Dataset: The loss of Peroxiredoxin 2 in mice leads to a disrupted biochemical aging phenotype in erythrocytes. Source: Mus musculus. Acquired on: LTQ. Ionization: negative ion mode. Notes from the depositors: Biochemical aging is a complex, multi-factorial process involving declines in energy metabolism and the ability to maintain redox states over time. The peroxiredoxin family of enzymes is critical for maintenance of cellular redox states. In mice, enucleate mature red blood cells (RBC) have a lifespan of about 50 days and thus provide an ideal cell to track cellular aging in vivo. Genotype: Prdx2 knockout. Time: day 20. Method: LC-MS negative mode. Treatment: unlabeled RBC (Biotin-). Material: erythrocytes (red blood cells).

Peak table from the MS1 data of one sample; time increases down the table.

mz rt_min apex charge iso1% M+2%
333.6 3.59 2.4e3 - - -
356.4 3.59 2.3e3 - - -
258.3 3.59 2.0e3 - - -
309.2 3.59 1.6e3 - - -
331.6 3.59 1.4e3 - - -
358.5 3.59 1.4e3 - - -
469.1 3.60 8.6e3 1 28 -
303.3 3.60 1.6e3 - - -
418.7 3.60 1.5e3 - - -
223.1 3.61 2.2e3 - - -
506.9 3.61 2.1e3 - - -
226.2 3.61 1.6e3 - - -
304.0 3.61 1.6e3 - - -
508.2 3.61 1.4e3 - - -
585.4 3.61 1.5e3 - - -
450.5 3.61 1.4e3 - - -
350.3 3.62 2.0e3 - - -
421.0 3.62 1.9e3 - - -
488.7 3.62 1.6e3 - - -
514.3 3.62 1.4e3 1 33 -
228.3 3.63 5.7e3 - - -
513.1 3.63 2.4e3 - - -
434.2 3.63 2.2e3 - - -
400.7 3.63 2.0e3 - - -
478.1 3.63 1.5e3 - - -
322.8 3.63 1.5e3 - - -
412.4 3.63 1.4e3 - - -
391.1 3.63 1.4e3 - - -
221.2 3.64 5.5e3 - - -
224.2 3.64 2.7e3 - - -
456.0 3.64 2.0e3 - - -
272.3 3.64 1.8e3 - - -
238.1 3.64 1.7e3 - - -
506.0 3.64 2.1e3 - - -
461.7 3.64 1.6e3 - - -
516.6 3.64 1.5e3 - - -
346.2 3.64 1.4e3 - - -
326.4 3.65 2.5e3 - - -
462.2 3.65 1.4e3 - - -
302.4 3.65 1.3e3 - - -
325.2 3.66 6.5e3 - - -
266.5 3.66 2.5e3 - - -
498.4 3.66 1.6e3 - - -
618.6 3.66 1.5e3 - - -
275.0 3.67 2.2e3 - - -
389.6 3.67 1.5e3 - - -
344.3 3.67 1.3e3 - - -
342.3 3.68 2.1e3 - - -
363.4 3.68 1.8e3 - - -
399.1 3.68 1.7e3 - - -
357.7 3.68 1.6e3 - - -
564.6 3.68 1.4e3 1 57 -
189.1 3.69 3.5e3 - - -
456.3 3.69 1.9e3 - - -
534.1 3.69 1.4e3 - - -
388.7 3.69 1.4e3 - - -
328.7 3.70 3.8e3 - - -
267.1 3.70 3.7e3 - - -
404.8 3.70 1.3e3 - - -
329.7 3.71 2.0e3 - - -
286.8 3.71 1.8e3 - - -
366.5 3.71 1.5e3 - - -
263.0 3.71 1.5e3 - - -
445.6 3.71 1.4e3 - - -
611.3 3.71 1.3e3 - - -
401.0 3.71 2.3e3 - - -
412.5 3.71 2.0e3 - - -
381.2 3.71 1.4e3 - - -
250.3 3.72 2.0e3 - - -
490.6 3.72 1.5e3 - - -
574.1 3.73 1.6e3 - - -
206.3 3.74 2.0e3 - - -
280.3 3.74 1.5e3 - - -
372.7 3.74 3.3e3 - - -
194.2 3.74 2.7e3 - - -
315.3 3.74 1.5e3 - - -
396.7 3.75 1.4e3 - - -
446.7 3.76 4.0e3 1 44 -
373.4 3.76 2.5e3 - - -
266.0 3.76 1.8e3 - - -
303.6 3.76 1.4e3 - - -
315.4 3.76 1.4e3 - - -
521.7 3.77 1.8e3 - - -
482.6 3.77 1.6e3 - - -
344.7 3.77 1.4e3 - - -
627.8 3.77 1.4e3 - - -
231.1 3.77 3.0e3 - - -
582.5 3.77 1.9e3 - - -
591.9 3.77 1.8e3 - - -
455.8 3.77 1.5e3 - - -
573.8 3.77 1.4e3 - - -
286.3 3.77 1.4e3 - - -
390.1 3.78 2.6e3 - - -
461.2 3.78 1.7e3 - - -
445.4 3.78 1.6e3 - - -
348.3 3.78 1.5e3 - - -
530.2 3.78 1.5e3 - - -
346.8 3.78 1.4e3 - - -
301.1 3.79 6.4e3 1 21 -
500.2 3.79 4.1e3 - - -
350.6 3.79 2.5e3 - - -
418.0 3.79 1.9e3 - - -
250.2 3.80 2.1e3 - - -
443.6 3.80 1.5e3 - - -
502.2 3.80 1.4e3 - - -
540.0 3.80 1.4e3 - - -
204.2 3.80 4.8e3 - - -
601.4 3.80 2.0e3 - - -
590.2 3.80 1.7e3 - - -
308.4 3.80 1.5e3 - - -
262.2 3.80 1.4e3 - - -
316.6 3.81 3.9e3 - - -
328.2 3.81 2.4e3 - - -
392.7 3.81 1.8e3 - - -
522.4 3.81 1.6e3 - - -
415.5 3.81 1.4e3 - - -
343.9 3.82 2.5e3 - - -
523.9 3.82 1.9e3 - - -
303.1 3.82 1.5e3 - - -
310.6 3.83 2.0e3 - - -
249.2 3.83 1.9e3 - - -
501.1 3.83 1.8e3 - - -
263.3 3.83 1.5e3 - - -
287.2 3.83 1.3e3 - - -
506.9 3.83 1.5e3 - - -
562.3 3.84 1.5e3 - - -
456.7 3.84 1.4e3 - - -
296.4 3.85 1.6e3 - - -
490.5 3.85 1.5e3 - - -
420.6 3.85 1.3e3 - - -
328.6 3.86 3.6e3 - - -
474.5 3.86 1.6e3 - - -
194.3 3.86 3.0e3 - - -
341.2 3.86 2.1e3 - - -
524.3 3.86 2.0e3 - - -
450.7 3.86 1.8e3 - - -
396.1 3.86 1.6e3 - - -
397.5 3.87 1.5e3 - - -
293.0 3.87 1.5e3 - - -
476.5 3.87 1.3e3 - - -
261.2 3.88 2.4e3 - - -
327.2 3.88 2.4e3 - - -
372.1 3.88 1.5e3 - - -
486.6 3.88 1.5e3 - - -
259.5 3.88 1.4e3 - - -
294.6 3.88 1.4e3 - - -
313.2 3.89 5.3e3 - - -
314.6 3.89 2.3e3 - - -
280.6 3.89 2.1e3 - - -
236.6 3.89 1.9e3 - - -
448.7 3.89 1.9e3 - - -
416.9 3.89 1.7e3 - - -
309.1 3.89 1.6e3 - - -
226.5 3.89 1.6e3 - - -
338.4 3.89 1.4e3 - - -
424.7 3.89 1.4e3 - - -
302.3 3.89 1.6e3 - - -
225.1 3.90 3.1e3 - - -
502.5 3.90 2.1e3 - - -
373.7 3.90 1.5e3 - - -
590.1 3.90 1.4e3 - - -
460.6 3.90 1.3e3 - - -
268.4 3.91 2.3e3 - - -
232.1 3.91 2.3e3 - - -
412.2 3.91 1.7e3 - - -
523.1 3.91 1.6e3 - - -
600.2 3.91 1.4e3 - - -
174.2 3.92 2.2e3 - - -
434.2 3.92 1.7e3 - - -
485.5 3.92 1.5e3 - - -
316.8 3.92 3.1e3 - - -
530.0 3.92 2.8e3 1 45 -
603.2 3.92 1.6e3 - - -
472.5 3.93 1.9e3 - - -
584.6 3.93 1.4e3 - - -
296.4 3.93 1.4e3 - - -
531.7 3.93 1.3e3 - - -
315.1 3.94 1.8e3 - - -
447.6 3.94 1.6e3 - - -
202.2 3.95 4.9e3 - - -
345.1 3.95 4.0e3 1 38 29
477.8 3.95 2.6e3 - - -
339.4 3.95 2.1e3 - - -
326.6 3.95 2.1e3 - - -
315.3 3.95 2.1e3 - - -
482.4 3.95 1.6e3 - - -
291.1 3.95 1.4e3 - - -
415.0 3.95 2.6e3 - - -
311.3 3.95 2.4e3 - - -
325.3 3.95 2.2e3 - - -
353.6 3.95 1.5e3 - - -
516.0 3.95 1.5e3 - - -
552.6 3.96 2.0e3 - - -
304.2 3.96 1.7e3 - - -
356.0 3.96 1.7e3 - - -
412.9 3.96 1.4e3 - - -
366.3 3.96 1.4e3 - - -
298.2 3.97 9.0e3 1 32 -
502.0 3.97 1.8e3 - - -
572.2 3.97 1.8e3 - - -
